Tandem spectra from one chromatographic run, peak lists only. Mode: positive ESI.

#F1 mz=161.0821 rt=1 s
54.034  15 | 67.030  4 | 68.050  35 | 69.045  5 | 79.030  16 | 92.050  6 | 93.045  62 | 95.061  21 | 96.045  22 | 107.060  5 | 108.055  4 | 111.055  7 | 119.060  20 | 120.056  91 | 121.064  25 | 134.071  23 | 161.082  100

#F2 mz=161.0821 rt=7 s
54.034  6 | 68.050  37 | 73.999  4 | 79.029  7 | 92.050  7 | 93.045  64 | 94.053  4 | 95.061  14 | 96.045  21 | 108.056  5 | 111.056  6 | 119.060  22 | 120.056  98 | 121.064  23 | 134.071  19 | 161.082  100

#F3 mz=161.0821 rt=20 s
50.054  5 | 54.034  12 | 68.050  47 | 69.045  8 | 79.030  20 | 92.888  6 | 93.045  62 | 94.040  6 | 95.061  25 | 96.045  33 | 111.055  7 | 119.061  23 | 120.056  100 | 121.063  29 | 134.071  23 | 161.082  95

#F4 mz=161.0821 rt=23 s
54.034  9 | 67.030  6 | 68.050  53 | 69.045  5 | 79.029  10 | 92.050  7 | 93.045  80 | 95.061  32 | 96.045  32 | 108.056  5 | 111.056  6 | 119.061  23 | 120.056  97 | 121.063  32 | 134.071  9 | 161.082  100

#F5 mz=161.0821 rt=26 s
54.034  7 | 67.030  8 | 68.050  34 | 79.030  12 | 93.045  76 | 95.061  11 | 96.045  21 | 101.104  5 | 108.056  6 | 119.060  23 | 120.056  93 | 121.064  21 | 134.072  27 | 161.082  100

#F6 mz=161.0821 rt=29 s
52.925  4 | 54.035  20 | 67.030  7 | 68.050  33 | 79.029  6 | 92.050  9 | 93.045  51 | 95.061  16 | 96.045  27 | 119.061  23 | 120.056  83 | 121.064  31 | 134.071  17 | 137.949  4 | 161.082  100

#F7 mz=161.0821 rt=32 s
68.050  50 | 69.045  8 | 79.030  20 | 92.050  5 | 93.045  72 | 95.061  19 | 96.045  21 | 113.909  6 | 119.060  11 | 120.056  80 | 121.064  26 | 134.071  9 | 161.082  100

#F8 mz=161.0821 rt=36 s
54.034  7 | 67.030  4 | 68.050  32 | 69.045  7 | 79.030  9 | 92.050  7 | 93.045  60 | 95.061  32 | 96.045  24 | 107.061  5 | 119.060  21 | 120.056  73 | 121.064  26 | 134.072  16 | 136.051  4 | 161.082  100

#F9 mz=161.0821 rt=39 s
68.050  36 | 69.045  8 | 79.030  14 | 93.045  71 | 95.061  24 | 96.045  21 | 119.061  22 | 120.056  91 | 120.102  4 | 121.063  25 | 134.071  25 | 161.082  100

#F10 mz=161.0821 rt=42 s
54.035  5 | 61.885  5 | 68.050  38 | 79.030  5 | 93.045  70 | 94.040  5 | 95.061  10 | 95.865  4 | 96.045  27 | 105.070  6 | 105.903  5 | 119.061  18 | 120.056  82 | 121.064  27 | 134.072  22 | 136.050  5 | 155.088  4 | 161.082  100

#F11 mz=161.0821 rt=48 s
52.019  3 | 54.035  14 | 57.046  2 | 58.029  2 | 65.041  14 | 66.034  4 | 67.030  6 | 68.050  33 | 69.045  9 | 79.029  17 | 80.050  3 | 92.050  11 | 93.045  70 | 94.053  3 | 95.061  23 | 96.045  22 | 105.045  3 | 107.061  3 | 108.056  9 | 111.056  5 | 119.061  26 | 120.056  87 | 121.064  27 | 125.114  2 | 134.071  19 | 146.059  2 | 161.082  100

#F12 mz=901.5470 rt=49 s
69.070  4 | 83.086  3 | 471.217  3 | 473.193  5 | 489.189  2 | 499.212  25 | 500.211  4 | 501.234  4 | 516.215  3 | 517.223  24 | 518.228  5 | 527.207  6 | 529.223  24 | 530.226  5 | 535.235  5 | 545.218  100 | 546.221  19 | 555.202  8 | 561.212  2 | 562.218  3 | 563.227  4 | 573.212  27 | 574.215  6 | 577.244  3 | 605.238  12 | 606.242  3

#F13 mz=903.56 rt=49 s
69.071  6 | 460.224  5 | 474.192  4 | 492.258  4 | 499.212  18 | 500.217  25 | 501.228  9 | 502.238  5 | 517.223  16 | 518.227  21 | 519.234  11 | 527.208  4 | 528.210  5 | 529.223  16 | 530.227  24 | 531.234  10 | 536.240  6 | 545.218  54 | 546.222  100 | 547.222  28 | 556.206  8 | 563.224  5 | 564.233  6 | 573.214  14 | 574.216  28 | 575.212  9 | 605.239  6 | 606.239  13

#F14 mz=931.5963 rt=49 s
519.239  8 | 520.245  4 | 533.256  11 | 534.261  3 | 565.241  7 | 566.249  4 | 577.246  3 | 579.259  2 | 592.268  5 | 593.276  100 | 594.279  21 | 652.289  19 | 653.296  47 | 654.301  10

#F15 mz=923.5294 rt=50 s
519.195  4 | 520.198  8 | 521.194  10 | 523.214  3 | 538.208  5 | 539.203  5 | 549.198  4 | 550.209  6 | 551.205  100 | 552.208  18 | 565.200  5 | 566.204  8 | 567.199  13 | 568.202  3 | 569.215  7 | 576.189  3 | 577.179  4 | 584.210  3 | 585.211  8 | 586.218  5 | 593.197  3 | 594.198  6 | 595.195  31 | 596.198  6 | 601.241  5 | 626.222  7 | 627.220  14 | 645.232  7

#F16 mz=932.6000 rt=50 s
519.239  8 | 520.243  7 | 521.251  3 | 533.255  10 | 534.259  6 | 565.242  7 | 566.248  7 | 579.261  3 | 580.263  2 | 592.267  4 | 593.276  100 | 594.279  54 | 595.283  6 | 652.289  17 | 653.296  49 | 654.300  25 | 655.303  3

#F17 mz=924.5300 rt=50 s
521.193  4 | 523.205  4 | 525.225  3 | 551.205  100 | 552.208  60 | 553.208  5 | 567.197  7 | 568.201  4 | 569.214  5 | 570.215  2 | 585.211  7 | 586.212  8 | 595.196  21 | 596.197  15 | 601.240  2 | 627.218  8 | 628.215  4 | 645.230  8 | 646.230  5

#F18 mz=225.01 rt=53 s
55.935  12 | 61.011  20 | 62.019  100 | 63.022  5 | 64.015  8 | 71.930  16 | 72.938  10 | 87.907  3 | 89.940  4 | 90.948  11 | 105.917  5 | 118.925  8 | 134.956  8 | 136.936  5 | 137.012  20 | 146.996  8 | 150.951  10 | 151.959  5 | 155.022  7 | 155.975  7 | 165.007  63 | 166.008  7 | 168.962  4 | 177.956  4 | 178.945  5 | 179.955  4 | 183.017  8 | 196.957  4

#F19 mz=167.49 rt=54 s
61.011  19 | 62.019  5 | 62.991  11 | 71.930  10 | 72.938  10 | 78.014  18 | 79.022  45 | 88.953  3 | 89.940  6 | 90.948  16 | 102.948  4 | 107.951  3 | 114.986  5 | 115.984  3 | 116.909  18 | 117.960  3 | 123.991  4 | 124.990  3 | 134.920  100 | 134.956  6 | 137.943  3 | 139.000  5 | 141.016  6 | 143.967  8 | 149.943  4 | 150.951  11 | 152.930  29 | 157.011  30

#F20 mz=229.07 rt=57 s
61.011  100 | 80.058  6 | 107.944  5 | 150.951  100 | 168.962  34 | 198.918  8 | 216.928  13 | 229.069  20

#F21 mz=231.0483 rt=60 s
61.011  3 | 85.980  100 | 114.091  24 | 131.118  4 | 148.970  6 | 213.160  3 | 231.048  20

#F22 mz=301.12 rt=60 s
61.011  7 | 62.019  69 | 71.930  7 | 72.938  3 | 90.948  5 | 105.917  2 | 134.920  3 | 149.060  5 | 150.951  2 | 151.039  100 | 151.959  5 | 152.042  5 | 161.942  10 | 179.070  83 | 179.954  5 | 180.074  2 | 223.943  11 | 301.118  9

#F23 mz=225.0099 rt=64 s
55.935  10 | 61.011  13 | 62.019  100 | 63.022  5 | 64.015  8 | 71.930  15 | 72.938  7 | 87.907  3 | 89.940  3 | 90.948  18 | 105.917  5 | 118.925  9 | 119.001  5 | 134.956  8 | 136.935  5 | 137.012  29 | 146.996  13 | 150.951  6 | 151.959  3 | 155.022  13 | 155.975  9 | 165.007  96 | 165.054  2 | 166.008  9 | 177.956  6 | 178.945  2 | 179.954  2 | 183.017  11

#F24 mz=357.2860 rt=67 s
69.070  3 | 96.081  14 | 113.108  5 | 114.092  93 | 131.118  34 | 209.165  23 | 210.149  2 | 226.191  9 | 227.175  100 | 228.179  6 | 244.202  56 | 245.204  4 | 322.249  13 | 339.276  12 | 340.259  33 | 341.261  3 | 357.286  47

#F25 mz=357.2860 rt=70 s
61.011  3 | 96.081  18 | 104.144  3 | 114.092  85 | 131.118  27 | 209.164  19 | 210.257  4 | 226.189  3 | 227.175  100 | 227.196  4 | 232.263  3 | 244.202  52 | 322.247  6 | 339.275  7 | 340.259  31 | 357.286  40

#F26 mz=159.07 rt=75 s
55.935  90 | 57.034  5 | 70.958  6 | 71.930  2 | 72.938  14 | 73.945  8 | 78.998  3 | 88.969  14 | 89.940  6 | 90.948  20 | 97.008  9 | 105.935  5 | 106.992  17 | 107.951  16 | 108.958  3 | 113.964  9 | 114.972  14 | 117.935  7 | 117.960  4 | 125.003  22 | 125.961  12 | 128.951  100 | 131.975  3 | 135.945  54 | 146.961  34 | 153.956  19

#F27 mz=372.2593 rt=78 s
89.060  100 | 98.042  4 | 133.086  48 | 155.826  5 | 171.825  4 | 181.048  9 | 236.121  5 | 294.955  24

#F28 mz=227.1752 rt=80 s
55.055  4 | 83.086  5 | 100.112  100 | 101.116  4 | 142.097  4 | 209.165  13 | 227.176  7

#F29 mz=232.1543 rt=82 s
55.055  6 | 69.070  4 | 96.081  5 | 101.060  6 | 114.092  100 | 115.076  4 | 115.095  5 | 132.102  16 | 214.144  30

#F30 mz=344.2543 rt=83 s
89.060  13 | 96.081  7 | 114.092  100 | 115.095  3 | 131.118  18 | 133.086  4 | 214.144  4 | 227.175  35 | 228.159  11 | 244.202  13 | 326.243  15 | 327.225  10

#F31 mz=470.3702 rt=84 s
69.071  4 | 96.081  23 | 113.108  9 | 114.091  100 | 115.095  2 | 131.118  22 | 209.165  48 | 210.168  2 | 226.191  21 | 227.175  92 | 228.159  14 | 228.179  5 | 244.202  46 | 322.249  34 | 323.252  5 | 339.275  13 | 340.259  43 | 341.264  2 | 357.286  55 | 358.290  7 | 435.333  5 | 452.360  22 | 453.343  29 | 454.347  4 | 470.370  54

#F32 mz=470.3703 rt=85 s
69.071  4 | 96.081  23 | 113.107  9 | 114.092  100 | 115.095  12 | 131.118  20 | 209.165  40 | 210.149  3 | 210.168  11 | 226.191  18 | 227.175  85 | 228.159  11 | 228.179  18 | 244.202  43 | 245.205  10 | 322.249  29 | 323.253  11 | 339.275  11 | 340.258  34 | 341.264  15 | 357.286  37 | 358.289  19 | 452.360  13 | 453.346  21 | 454.348  14 | 470.370  36

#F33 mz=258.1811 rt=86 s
97.064  2 | 101.950  5 | 110.071  3 | 114.091  2 | 119.960  2 | 125.095  23 | 126.103  13 | 133.064  2 | 134.956  2 | 137.060  3 | 138.103  10 | 139.110  6 | 150.950  2 | 168.113  65 | 179.964  2 | 186.124  43 | 194.129  3 | 197.974  10 | 207.876  3 | 208.145  3 | 209.152  19 | 212.139  36 | 226.155  7 | 227.161  11 | 234.952  7 | 234.989  2 | 240.171  3 | 258.181  100

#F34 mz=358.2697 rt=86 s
96.081  8 | 114.092  100 | 115.095  2 | 131.118  9 | 132.102  8 | 209.165  9 | 227.175  41 | 228.159  43 | 229.163  2 | 245.186  20 | 322.248  2 | 340.259  9 | 341.244  8 | 358.269  11

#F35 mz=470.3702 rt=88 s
64.035  4 | 64.942  17 | 64.946  7 | 64.947  3 | 96.081  28 | 103.102  4 | 114.091  100 | 131.118  22 | 209.165  42 | 226.191  20 | 227.175  68 | 228.159  8 | 228.179  7 | 244.202  43 | 322.249  31 | 339.276  6 | 340.257  41 | 357.285  53 | 358.289  5 | 452.357  19 | 453.343  21 | 470.369  46

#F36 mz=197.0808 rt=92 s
73.029  28 | 74.032  2 | 125.060  15 | 126.063  3 | 149.060  3 | 151.039  100 | 151.074  4 | 152.042  17 | 179.070  20 | 180.073  5 | 197.081  2

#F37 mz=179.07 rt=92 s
61.011  13 | 72.938  5 | 79.022  13 | 89.940  4 | 90.948  4 | 91.055  3 | 95.050  4 | 119.049  3 | 120.941  3 | 134.956  74 | 135.957  3 | 147.044  4 | 149.059  6 | 150.951  57 | 151.039  100 | 152.967  25 | 155.974  7 | 157.011  9 | 168.961  16 | 174.985  17 | 179.071  11

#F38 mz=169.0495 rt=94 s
61.011  7 | 65.039  4 | 79.022  7 | 81.034  5 | 90.948  4 | 93.034  8 | 109.029  28 | 109.065  4 | 111.044  18 | 116.909  3 | 125.060  7 | 126.031  20 | 134.920  15 | 141.055  100 | 150.951  3 | 151.039  4 | 152.930  4 | 153.894  3 | 154.026  4 | 169.049  39

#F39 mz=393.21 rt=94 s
71.086  1 | 117.092  1 | 149.024  10 | 150.026  6 | 266.184  11 | 273.028  1 | 273.282  1 | 358.013  1 | 393.209  100

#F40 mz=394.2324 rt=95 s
108.922  1 | 229.118  1 | 266.184  30 | 266.211  1 | 391.455  1 | 394.232  100

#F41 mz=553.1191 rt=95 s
81.034  4 | 97.029  8 | 127.039  9 | 153.018  95 | 154.022  3 | 171.029  4 | 206.021  3 | 224.031  13 | 239.055  100 | 258.943  2 | 379.852  2 | 484.929  2 | 517.737  2 | 550.692  3

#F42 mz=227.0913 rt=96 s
55.019  4 | 73.029  41 | 123.044  9 | 140.047  44 | 155.070  36 | 156.074  2 | 179.070  2 | 181.049  100 | 182.053  6 | 209.081  14

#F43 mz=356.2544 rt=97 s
69.070  2 | 85.065  12 | 96.081  7 | 113.060  9 | 113.107  3 | 114.092  100 | 115.095  2 | 131.118  10 | 190.122  5 | 207.149  2 | 208.133  22 | 226.191  2 | 227.175  13 | 228.159  3 | 244.203  4 | 338.242  2

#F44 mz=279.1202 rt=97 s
61.011  5 | 62.019  4 | 64.043  55 | 76.955  3 | 149.023  75 | 153.018  8 | 204.076  7 | 219.057  4 | 232.068  4 | 233.044  7 | 279.120  100

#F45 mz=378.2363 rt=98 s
70.993  1 | 91.080  1 | 230.766  1 | 263.921  1 | 305.685  1 | 378.236  100

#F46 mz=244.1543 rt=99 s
85.065  73 | 86.069  3 | 113.060  45 | 114.063  2 | 114.091  100 | 115.095  5 | 132.102  18

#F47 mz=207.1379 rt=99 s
57.070  5 | 64.018  6 | 64.022  11 | 67.055  14 | 69.034  7 | 83.049  5 | 85.065  15 | 93.070  8 | 95.086  100 | 105.070  12 | 107.086  20 | 119.086  27 | 121.101  18 | 123.080  88 | 123.117  9 | 124.084  5 | 131.085  5 | 133.101  7 | 137.096  5 | 147.080  9 | 147.117  14 | 149.096  35 | 161.132  31 | 165.128  14 | 174.985  5 | 184.969  21 | 189.127  19 | 207.138  24

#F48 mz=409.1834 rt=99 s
118.067  2 | 203.052  2 | 252.768  2 | 299.007  2 | 335.828  2 | 409.183  100

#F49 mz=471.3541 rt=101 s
63.900  5 | 63.904  28 | 96.081  21 | 113.108  9 | 114.091  100 | 132.102  13 | 209.165  49 | 210.148  3 | 226.191  11 | 227.175  56 | 228.159  74 | 229.163  2 | 245.186  52 | 246.189  2 | 248.974  2 | 322.249  26 | 323.253  2 | 340.259  24 | 341.242  36 | 342.248  2 | 358.270  58 | 359.274  9 | 435.333  3 | 453.343  33 | 454.329  10 | 471.354  43

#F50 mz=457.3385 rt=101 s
60.927  2 | 96.081  9 | 114.092  100 | 118.842  2 | 131.118  14 | 209.164  10 | 210.148  3 | 226.191  9 | 227.175  43 | 228.159  26 | 244.202  14 | 327.226  8 | 340.258  14 | 357.285  10 | 439.327  16 | 440.315  9

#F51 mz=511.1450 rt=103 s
73.029  25 | 80.984  2 | 81.034  3 | 85.029  4 | 97.029  3 | 109.029  6 | 125.060  31 | 127.039  6 | 131.903  3 | 151.039  30 | 153.018  100 | 171.029  10 | 179.070  27 | 197.081  31 | 282.136  3

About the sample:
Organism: Euphorbiaceae
Instrument: Q-Exactive Plus
Preparation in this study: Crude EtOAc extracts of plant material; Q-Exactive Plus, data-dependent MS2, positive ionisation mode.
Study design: A collection of crude ethyl acetate extracts from New Caledonian Euphorbiaceae plant species, profiled by untargeted LC-MS/MS for natural product discovery and molecular networking. Each run is a different plant sample, so there is no designed comparison between conditions.
Setting: New Caledonia
Extract: ethyl acetate
Material: plant crude extract
Method: Q-Exactive Plus, ddMS2, positive mode
Dataset: New Caledonian Euphorbiaceae part1
Tags: euphorbiaceae, new-caledonia
